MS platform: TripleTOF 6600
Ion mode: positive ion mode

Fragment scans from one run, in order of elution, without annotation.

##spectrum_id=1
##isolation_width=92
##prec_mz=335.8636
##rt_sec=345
m/z	Intensität [%]
132.1002	18
173.1262	14
201.1209	11
281.0487	5
286.1562	4
288.1525	4
295.1614	7
297.0790	3
301.4829	5
304.1680	100
304.6691	20
305.1696	5
312.8002	3
315.1527	8
315.6190	8
316.1468	8
323.1405	45
323.6426	12
324.1425	3
330.6239	5
331.1265	14
331.6271	4
357.1730	4
440.2106	8
458.2215	16
459.2237	3
476.2326	9

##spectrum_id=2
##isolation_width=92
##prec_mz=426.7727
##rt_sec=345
m/z	Intensität [%]
173.1264	17
201.1210	8
205.0943	3
412.7512	5
421.7569	18
422.2574	8
448.2156	7
449.7227	100
450.2253	38
450.7272	10
451.7203	3
472.2824	5
672.4022	6
694.3473	7
698.3231	23
699.3249	8

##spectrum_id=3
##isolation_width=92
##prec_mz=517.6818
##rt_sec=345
m/z	Intensität [%]
136.0735	12
173.1253	7
181.0940	19
187.1418	3
201.1202	6
296.1039	9
307.0714	6
324.0982	50
325.1016	8
326.1143	21
327.1170	5
440.2111	9
441.7989	10
442.7986	3
445.7918	4
458.2211	18
459.2217	3
476.2314	15
476.6847	4
477.2328	4
489.1777	100
490.1805	25
491.1779	8

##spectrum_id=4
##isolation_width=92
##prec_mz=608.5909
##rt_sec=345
m/z	Intensität [%]
173.1262	4
201.1210	7
215.1359	3
233.1474	5
258.1059	3
288.1527	5
320.1787	4
357.1736	6
371.1898	5
407.2100	7
440.2114	6
458.2222	13
476.2314	9
571.3048	12
572.3063	4
589.3159	7
607.3281	100
608.3324	26
609.3324	5
629.3077	15
630.3090	4
645.2722	4

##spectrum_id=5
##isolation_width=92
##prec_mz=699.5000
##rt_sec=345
m/z	Intensität [%]
456.1161	29
486.1237	13
533.1959	34
539.2053	17
556.1871	18
557.2000	11
569.1972	14
586.2009	23
587.2103	27
599.2067	18
607.3273	100
608.3304	32
616.2133	42
617.2165	60
618.2204	16
619.2205	14
623.1984	15
629.2969	16
645.2731	18
651.2889	31
653.2229	12
660.2347	30
661.2419	71
662.2462	17
666.3758	14
667.2651	21
672.3927	21
673.3981	11
682.2155	15
683.2341	16
685.1406	20
694.3423	27
698.3184	37
699.1918	11
699.3238	16
743.4399	12

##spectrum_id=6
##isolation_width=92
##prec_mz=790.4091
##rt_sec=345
m/z	Intensität [%]
481.2502	25
533.1889	21
541.2189	23
571.2332	20
577.2109	23
585.2595	29
595.1560	21
601.2454	56
617.1342	21
620.2584	33
623.1428	26
624.1478	20
629.3043	100
645.2701	75
646.2778	31
651.2855	77
652.2990	28
654.1595	29
655.1556	32
669.2214	21
670.1237	19
686.1624	24
699.2017	20
714.1555	24
715.1594	39
718.1714	23
734.1658	61
735.1611	30
736.1590	33
793.3527	50
794.3617	25
892.3508	21
898.4298	29
899.4349	27
914.3393	23
936.3825	33

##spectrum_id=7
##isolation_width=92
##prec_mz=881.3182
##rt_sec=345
m/z	Intensität [%]
423.2677	4
451.2617	7
579.3218	6
585.2372	11
694.3460	8
695.3519	3
698.3243	6
842.4488	9
842.5025	47
843.5095	21
844.5040	6
864.4870	26
865.4887	13
886.4630	5
898.4377	100
899.4421	47
900.4423	12
902.4445	5
920.4153	10
921.4163	5

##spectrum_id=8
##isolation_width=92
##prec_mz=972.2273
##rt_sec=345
m/z	Intensität [%]
461.1518	19
533.1996	26
585.2688	29
601.2437	52
607.2743	21
629.3052	82
630.3014	36
645.2720	69
651.2820	100
652.2939	25
694.3564	31
775.1205	23
886.4713	18
892.3621	30
898.4316	47
907.3195	30
908.3222	30
908.3581	19
909.3199	23
910.3269	21
914.3425	20
929.3039	18
930.3340	20
930.4032	19
936.3775	22
936.4102	37
939.3595	19
946.4270	24
947.4179	21
952.3658	32
966.4913	24
975.4100	28
976.4057	24
976.9996	17
984.4134	19
985.3975	26

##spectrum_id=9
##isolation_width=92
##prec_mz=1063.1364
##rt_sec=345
m/z	Intensität [%]
492.1815	19
533.1976	50
534.1923	20
541.2201	21
577.2620	22
601.2421	33
602.2620	22
607.2570	28
607.3216	24
629.3077	92
630.2971	17
645.2690	39
651.2933	100
652.2874	34
652.3146	17
653.3022	22
756.2769	17
779.1293	17
828.4086	40
834.4914	18
842.4584	38
852.9337	17
858.3088	21
887.4500	34
888.4843	29
888.9125	29
894.9290	17
914.3236	18
920.3602	24
933.2214	17
942.0543	17
1003.3182	27
1022.4119	18
1033.4434	18
1033.5607	18
1057.4321	22

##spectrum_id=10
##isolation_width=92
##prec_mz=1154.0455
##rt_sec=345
m/z	Intensität [%]
416.1552	11
492.1936	10
511.2098	18
533.1962	24
541.2216	11
547.2415	18
548.2452	14
571.2338	17
577.2454	15
601.2414	17
607.2555	24
608.2675	12
621.2762	16
622.2683	11
629.3074	37
630.3078	13
645.2704	11
651.2947	100
652.2837	16
813.4170	10
826.0219	12
842.4721	18
868.9962	12
886.4704	11
904.9288	12
913.1714	15
930.3143	10
938.1124	12
946.2902	13
953.4484	10
960.3192	11
972.3752	24
976.4400	11
1006.1672	13
1120.4574	10
1120.5077	10

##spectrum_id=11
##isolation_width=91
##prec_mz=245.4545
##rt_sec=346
m/z	Intensität [%]
130.0630	9
141.9552	6
149.0198	13
159.1112	9
182.9578	9
205.0823	12
207.0289	10
209.7594	11
210.4346	21
210.7705	6
215.7631	100
216.0973	26
216.4347	9
217.1044	17
221.0864	18
221.7648	34
222.0982	11
223.0609	30
226.6079	9
239.0867	8
243.5863	11
264.0661	10
266.1077	6
267.0597	9
270.6182	6
271.1213	6
271.6331	9
279.1124	16
279.1575	17
279.6230	70
280.1255	14
281.0467	12
287.0993	11
341.1081	8
353.1045	6
371.1221	9

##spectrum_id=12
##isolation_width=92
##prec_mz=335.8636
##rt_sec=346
m/z	Intensität [%]
132.0998	16
173.1259	12
201.1207	9
286.1551	4
288.1511	4
295.1611	7
304.1688	100
304.6685	20
305.1681	5
315.1512	8
315.6217	7
316.1418	8
323.1405	43
323.6420	11
330.6236	4
331.1258	13
331.6261	4
440.2105	8
458.2202	16
459.2235	3
476.2308	9

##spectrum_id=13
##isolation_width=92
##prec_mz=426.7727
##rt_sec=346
m/z	Intensität [%]
173.1257	16
201.1207	8
205.0939	5
262.1165	14
421.7551	10
422.2576	4
448.2155	42
449.2195	10
449.7224	100
450.2243	39
450.7257	10
451.2263	3
451.7184	4
458.2217	5
473.7130	3
694.3461	7
698.3208	23
699.3258	8

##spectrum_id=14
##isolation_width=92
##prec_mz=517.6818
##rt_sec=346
m/z	Intensität [%]
136.0728	14
173.1245	8
181.0943	20
201.1204	7
207.1096	3
288.1530	3
296.1026	8
307.0700	6
308.1045	3
309.0883	4
324.0983	52
325.0999	9
326.1125	24
327.1203	5
440.2097	11
441.7963	10
442.7987	4
445.7938	4
458.2206	24
459.2203	4
476.2312	17
477.2322	4
489.1762	100
490.1816	26
491.1780	7
492.1791	3
511.1579	4
538.7479	3

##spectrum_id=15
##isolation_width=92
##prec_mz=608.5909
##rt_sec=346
m/z	Intensität [%]
173.1260	4
201.1212	7
233.1472	5
258.1056	3
288.1523	5
320.1790	3
357.1736	6
371.1892	5
407.2109	7
440.2109	6
458.2223	13
476.2327	9
571.3044	12
572.3068	3
589.3145	7
607.3301	100
608.3318	26
609.3318	5
629.3076	16
630.3089	5
645.2738	4

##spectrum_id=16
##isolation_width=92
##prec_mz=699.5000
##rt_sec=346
m/z	Intensität [%]
456.1144	32
458.2205	11
486.1217	14
533.1904	23
539.2067	13
549.1733	12
556.1918	19
569.1956	16
571.3036	10
577.2197	11
586.2023	27
587.2076	26
599.2065	19
607.2520	12
607.3238	100
608.3239	28
616.2114	36
617.2174	73
618.2188	23
623.2024	19
629.3091	16
645.2751	20
651.2858	27
660.2345	35
661.2435	66
662.2470	23
663.2487	14
666.3688	16
667.2549	20
668.2567	11
672.3941	12
682.2218	12
683.2273	23
684.2145	11
698.3214	24
699.1871	12

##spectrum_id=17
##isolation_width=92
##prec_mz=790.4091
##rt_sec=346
m/z	Intensität [%]
204.0829	23
541.2308	22
571.2388	33
579.2202	21
595.1492	21
601.2420	31
607.2576	32
611.1229	23
617.1135	26
621.2705	23
629.3040	58
641.1327	23
645.2801	76
647.1389	26
651.2937	100
652.2992	42
654.1547	31
670.1292	29
672.1144	23
676.1224	23
685.1505	22
691.1402	24
715.1575	22
727.1620	22
734.1534	59
734.1879	23
735.1597	35
736.1533	33
737.1485	21
783.3173	32
793.3575	22
794.3677	26
797.3661	23
828.4023	23
914.3210	26
936.3738	27

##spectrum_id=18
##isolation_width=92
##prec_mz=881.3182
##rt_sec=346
m/z	Intensität [%]
451.2680	8
579.3153	8
585.2416	9
629.3050	4
645.2669	7
651.2896	5
694.3494	7
698.3153	6
708.3865	3
812.4272	3
842.4495	13
842.4985	33
843.4449	6
843.5096	13
844.5063	4
846.4731	4
864.4875	32
865.4849	13
866.4904	3
886.4724	9
887.4827	4
898.4391	100
899.4377	46
900.4402	9
900.4768	3
901.4349	4
902.4411	5
920.4186	9
924.4120	3

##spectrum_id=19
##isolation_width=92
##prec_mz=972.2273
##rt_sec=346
m/z	Intensität [%]
138.0518	25
168.0636	22
204.0831	28
470.1995	18
492.1808	29
493.1825	18
533.1949	21
571.2318	36
577.2417	23
586.2102	21
601.2399	30
602.2520	19
607.2667	32
616.2057	19
629.3073	58
630.3116	19
645.2739	89
651.2851	100
651.3097	31
652.2906	29
742.3672	20
817.1085	18
862.0297	20
892.3517	32
900.3724	19
908.3464	32
914.3356	17
930.4399	21
931.3079	28
934.3090	18
936.4058	34
953.3766	29
956.4306	21
962.3823	22
1002.3022	20
1057.4097	18

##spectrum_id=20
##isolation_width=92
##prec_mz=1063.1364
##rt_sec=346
m/z	Intensität [%]
407.1944	16
470.2041	22
492.1757	25
511.2313	15
517.2177	17
533.2201	16
541.2267	23
547.2445	19
555.2678	15
571.2379	26
577.2539	26
601.2438	61
607.2646	26
607.3035	25
607.3322	25
608.3348	19
621.2729	24
629.3073	100
630.3102	20
645.2705	71
646.2709	31
651.2856	93
652.2906	43
653.2532	16
661.2484	19
842.0026	18
847.8755	20
877.6877	18
878.5502	16
883.9897	16
917.1979	15
920.4109	18
940.2910	17
1043.4152	17
1137.7523	15
1173.3171	15

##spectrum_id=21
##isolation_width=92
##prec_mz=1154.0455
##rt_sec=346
m/z	Intensität [%]
470.1954	15
492.1772	22
493.1721	9
533.1945	20
539.1890	8
539.2177	14
545.1942	10
547.2383	12
571.2282	13
577.2515	19
601.2455	11
607.2549	21
607.2815	9
621.2775	12
629.3041	21
651.2910	100
652.2855	17
652.3192	10
653.3003	9
667.2606	10
915.5102	9
967.1047	10
967.3419	10
972.3657	10
973.3733	8
988.3303	11
996.3883	8
1002.3569	10
1036.4385	9
1114.4708	13
1115.1169	8
1115.4395	9
1116.4730	8
1120.4877	29
1121.4844	13
1162.4413	8

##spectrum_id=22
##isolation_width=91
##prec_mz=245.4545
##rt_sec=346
m/z	Intensität [%]
130.0623	15
149.0197	10
159.1106	16
182.9587	8
187.1051	9
205.0852	8
207.0296	7
209.7594	8
210.4376	20
210.7696	8
215.7630	100
216.0981	35
216.4345	11
217.1031	10
221.0854	23
221.7649	41
222.1001	10
223.0618	20
223.9848	8
224.6105	19
225.1138	7
226.6101	20
239.0868	6
243.5847	31
244.0868	8
251.5726	7
262.1159	7
264.0651	8
266.1090	9
267.0603	8
279.1140	16
279.1561	9
279.6243	58
280.1235	15
281.0499	10
287.1005	14

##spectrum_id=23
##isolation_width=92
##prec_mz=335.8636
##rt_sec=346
m/z	Intensität [%]
132.0999	18
173.1259	13
201.1208	10
281.0475	4
286.1549	5
288.1522	4
295.1612	7
297.0782	3
304.1685	100
304.6692	21
305.1681	5
315.1515	9
315.6213	9
316.1453	9
323.1402	46
323.6421	12
330.6227	4
331.1265	14
331.6263	5
357.1733	3
440.2100	8
458.2218	16
459.2226	4
476.2317	9

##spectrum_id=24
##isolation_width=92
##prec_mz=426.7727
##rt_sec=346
m/z	Intensität [%]
159.1094	9
173.1258	10
187.1052	6
188.0679	3
201.1203	5
205.0945	7
244.1227	5
262.1169	43
263.1187	6
421.7543	4
430.2033	4
448.2173	100
449.2186	24
449.7229	46
450.2241	25
450.7254	6
458.2198	3
470.1971	3
694.3470	4
698.3219	12
699.3267	4

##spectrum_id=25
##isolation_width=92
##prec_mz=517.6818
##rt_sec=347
m/z	Intensität [%]
136.0732	13
159.1110	3
173.1260	10
181.0948	19
187.1397	4
201.1205	9
288.1533	5
296.1035	11
307.0733	5
324.0980	52
325.1016	9
326.1128	27
327.1239	5
440.2107	12
441.7976	14
442.7975	6
445.7934	6
448.2215	7
458.2212	25
459.2219	6
476.2321	19
477.2323	6
480.2086	5
482.2047	4
486.1612	8
489.1768	100
490.1789	25
491.1773	9
492.1796	5
496.1982	8
502.1337	4
511.1562	3
538.7498	7
539.1698	3
539.2577	4
645.2665	5

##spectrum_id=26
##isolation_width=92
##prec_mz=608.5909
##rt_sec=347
m/z	Intensität [%]
173.1261	4
201.1211	7
215.1357	3
233.1470	5
258.1058	3
288.1528	5
320.1783	3
357.1742	6
371.1892	5
407.2105	7
440.2104	6
458.2221	13
476.2315	9
571.3058	12
572.3052	3
589.3165	7
607.3280	100
608.3320	26
609.3327	5
629.3088	16
630.3102	5
645.2750	4

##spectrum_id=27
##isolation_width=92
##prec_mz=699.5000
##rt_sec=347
m/z	Intensität [%]
456.1096	34
486.1292	19
533.1924	28
542.2151	20
556.1924	21
569.2114	22
577.2173	15
579.1766	14
586.1999	28
587.2054	21
595.1453	14
599.2131	17
607.3268	100
608.3308	25
613.2263	14
616.2146	43
617.2168	81
618.2141	21
619.2232	17
623.2125	19
629.3091	18
637.2411	16
645.2782	19
651.2900	24
659.2641	13
660.2430	41
661.2452	77
662.2417	15
667.2579	13
672.3867	13
682.2208	15
683.2255	19
685.1344	15
698.3187	16
699.1830	13
734.1573	14

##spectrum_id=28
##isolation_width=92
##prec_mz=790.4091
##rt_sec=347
m/z	Intensität [%]
138.0525	58
186.0727	27
204.0855	59
366.1355	29
492.1792	56
517.2115	26
533.1965	30
577.2443	35
585.2649	31
616.2768	38
625.1391	34
629.3070	64
633.0876	31
634.2769	35
643.7189	26
645.2758	56
647.1616	32
651.2845	63
652.2872	33
654.1544	50
670.1350	42
672.1355	28
675.2476	33
682.0986	27
683.1792	28
705.2094	28
714.1556	30
716.1602	35
718.1651	32
724.1824	27
734.1622	100
735.1606	32
736.1536	53
783.3394	63
827.3008	26
1085.5645	30

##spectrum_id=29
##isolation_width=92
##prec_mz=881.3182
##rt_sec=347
m/z	Intensität [%]
451.2659	5
533.2034	5
579.3207	7
585.2336	10
601.2404	8
629.3010	6
630.3028	5
645.2714	8
651.2844	10
694.3456	7
698.3247	7
699.3158	6
842.4438	15
842.5035	36
843.5055	19
846.4862	5
856.5144	7
864.4893	21
865.5105	7
866.5089	5
885.4791	7
886.4668	8
886.5110	6
887.4643	6
898.4376	100
899.4432	44
899.5192	14
900.4465	15
900.5289	6
902.4284	9
915.4664	6
917.3921	5
920.3977	5
920.4299	9
921.5447	5
1141.2565	6

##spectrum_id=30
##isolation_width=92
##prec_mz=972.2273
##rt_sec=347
m/z	Intensität [%]
126.0546	29
138.0526	80
168.0643	43
186.0730	35
204.0829	100
366.1365	42
470.1937	23
492.1800	68
493.1848	35
502.1228	22
571.2372	21
607.2626	25
615.2714	22
629.3006	39
629.3306	27
645.2912	44
651.2783	65
651.3304	28
693.5166	22
742.5557	22
744.3516	22
798.5120	21
804.9553	25
905.3345	21
934.4108	21
937.3702	27
942.3947	22
943.4534	26
944.4943	27
946.9457	33
961.3526	29
961.3927	36
962.3607	23
962.3951	21
972.3462	21
1115.4572	33

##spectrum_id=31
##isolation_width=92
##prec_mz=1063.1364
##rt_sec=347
m/z	Intensität [%]
470.2010	53
492.1761	77
492.1994	32
517.2077	27
533.1962	42
541.2274	25
571.2468	44
601.2532	63
602.2362	30
607.2625	41
607.3176	39
629.2977	61
629.3260	42
630.3171	39
632.2825	30
645.2727	97
646.2760	26
651.2882	100
814.5404	31
818.1015	29
844.4792	32
867.3740	30
882.9620	31
900.4369	25
907.1358	30
918.3235	28
921.8655	32
939.2921	28
959.3488	26
961.2227	29
962.4136	26
988.3323	26
1033.5302	30
1058.5166	37
1131.5176	25
1141.5856	37

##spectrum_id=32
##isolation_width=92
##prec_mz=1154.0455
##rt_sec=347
m/z	Intensität [%]
138.0539	19
204.0878	26
470.1966	35
492.1765	65
496.1680	19
533.1895	31
533.2073	27
539.2033	36
547.2429	19
577.2580	19
601.2468	34
607.2569	54
631.1707	20
645.2664	27
651.2833	100
683.2358	24
873.1410	30
888.7930	18
897.2201	20
899.9102	28
913.4700	22
921.9338	18
927.2503	18
932.9038	18
948.1828	23
958.3815	23
962.2131	19
966.3412	19
972.3705	35
979.3974	24
980.1903	25
984.4052	20
1013.2333	23
1021.1772	19
1043.3336	28
1072.3492	27

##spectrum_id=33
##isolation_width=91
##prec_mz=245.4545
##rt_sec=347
m/z	Intensität [%]
130.0620	46
141.9550	9
146.0573	11
149.0211	14
159.1106	42
182.9595	13
187.1050	24
188.0669	10
205.0855	17
207.0286	14
210.4370	15
215.7630	100
216.0981	39
217.1032	19
221.0865	16
221.7644	31
223.0613	34
223.9858	11
224.6104	50
225.1149	14
226.6092	49
227.1129	11
243.5860	83
244.0883	23
251.5722	19
262.1154	15
264.0662	10
266.1089	15
267.0592	18
279.1159	9
279.1561	20
279.6252	54
280.1256	12
281.0469	15
287.0994	14
357.1056	10

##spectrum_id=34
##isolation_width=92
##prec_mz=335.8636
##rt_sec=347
m/z	Intensität [%]
132.0999	23
173.1257	16
201.1204	13
258.1052	3
281.0479	9
286.1551	5
288.1523	5
295.1607	10
297.0804	6
304.1679	100
304.6693	23
305.1690	6
315.1524	10
315.6198	8
315.6489	3
316.1467	10
323.1404	58
323.6428	14
324.1406	3
330.6221	5
331.1262	16
331.6275	5
332.1287	3
339.1631	3
357.1725	4
440.2099	10
458.2216	21
459.2249	5
476.2302	13

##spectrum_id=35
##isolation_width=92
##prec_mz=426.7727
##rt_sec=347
m/z	Intensität [%]
159.1092	6
173.1256	3
187.1050	5
205.0945	4
244.1255	4
262.1173	36
263.1192	5
430.2053	3
448.2181	100
449.2209	23
449.7239	13
450.2266	11
470.1969	3
698.3204	4

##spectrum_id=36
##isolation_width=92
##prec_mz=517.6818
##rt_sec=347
m/z	Intensität [%]
136.0734	14
159.1080	8
173.1258	8
181.0933	16
187.1414	9
201.1211	8
256.1060	8
273.1316	57
274.1345	11
284.1017	8
294.1051	8
296.1043	8
301.1268	60
302.1273	11
324.0993	49
326.1132	24
440.2084	12
441.7975	28
442.7978	10
445.7929	12
448.2256	12
458.2212	28
465.1740	15
476.2321	20
480.2030	11
482.1994	92
483.2032	24
486.1658	19
489.1773	100
490.1806	27
491.1781	11
496.1971	26
502.1312	11
538.7560	22
539.2532	9
546.2008	10

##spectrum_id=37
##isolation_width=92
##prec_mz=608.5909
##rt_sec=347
m/z	Intensität [%]
173.1261	4
201.1203	6
215.1363	3
233.1478	5
258.1054	3
288.1522	4
320.1782	4
357.1745	6
371.1901	5
407.2110	7
440.2107	6
458.2228	14
476.2320	10
571.3052	12
572.3080	3
589.3162	7
607.3289	100
608.3317	26
609.3324	5
629.3098	14
630.3128	4
645.2741	3

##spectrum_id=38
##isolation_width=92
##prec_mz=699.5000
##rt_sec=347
m/z	Intensität [%]
456.1176	21
486.1226	14
496.2005	14
512.1965	13
533.1999	20
539.2126	13
542.2078	14
549.1663	18
556.1922	17
569.2021	13
586.1995	30
587.2123	16
599.2106	18
607.3235	77
608.3259	27
611.0233	15
615.2153	15
616.2158	34
617.2141	43
618.2203	12
619.2120	15
623.1955	15
645.2706	16
658.2191	13
659.2606	100
660.2525	63
661.2427	46
664.3461	16
666.3708	17
669.1861	18
675.2318	13
681.2307	15
683.2318	13
685.2162	16
698.3307	15
734.1571	13

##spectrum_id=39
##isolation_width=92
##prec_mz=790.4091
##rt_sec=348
m/z	Intensität [%]
126.0533	34
138.0539	88
168.0638	53
204.0849	100
366.1392	29
416.1496	26
518.3277	22
585.2608	24
593.1000	24
598.2566	27
607.1329	26
608.2867	26
616.2607	22
634.2885	33
637.1427	25
645.2690	36
647.0923	34
651.2917	22
654.1589	26
659.9465	25
669.2192	23
685.1413	22
697.1937	21
697.6854	21
734.1669	41
736.1581	36
742.1537	23
763.3575	21
783.3209	44
784.3245	35
793.3518	22
795.3837	22
805.3182	39
851.3802	25
1141.2518	24
1141.9449	25

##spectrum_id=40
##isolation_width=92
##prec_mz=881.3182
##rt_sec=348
m/z	Intensität [%]
138.0514	19
168.0632	13
204.0830	25
451.2687	13
470.1978	13
585.2311	14
638.2679	13
645.2850	14
694.3456	32
698.3224	13
721.0813	15
753.5389	19
804.5307	12
805.0447	14
810.9722	14
821.3546	14
842.5076	51
843.4946	15
857.5043	15
864.4849	26
865.9388	21
866.4479	35
866.9397	13
882.4847	14
888.4323	13
898.4331	100
898.4579	50
899.4366	66
899.5276	62
900.5333	27
902.4367	13
915.9836	16
920.4148	34
921.5001	27
922.5101	13
1141.9633	20
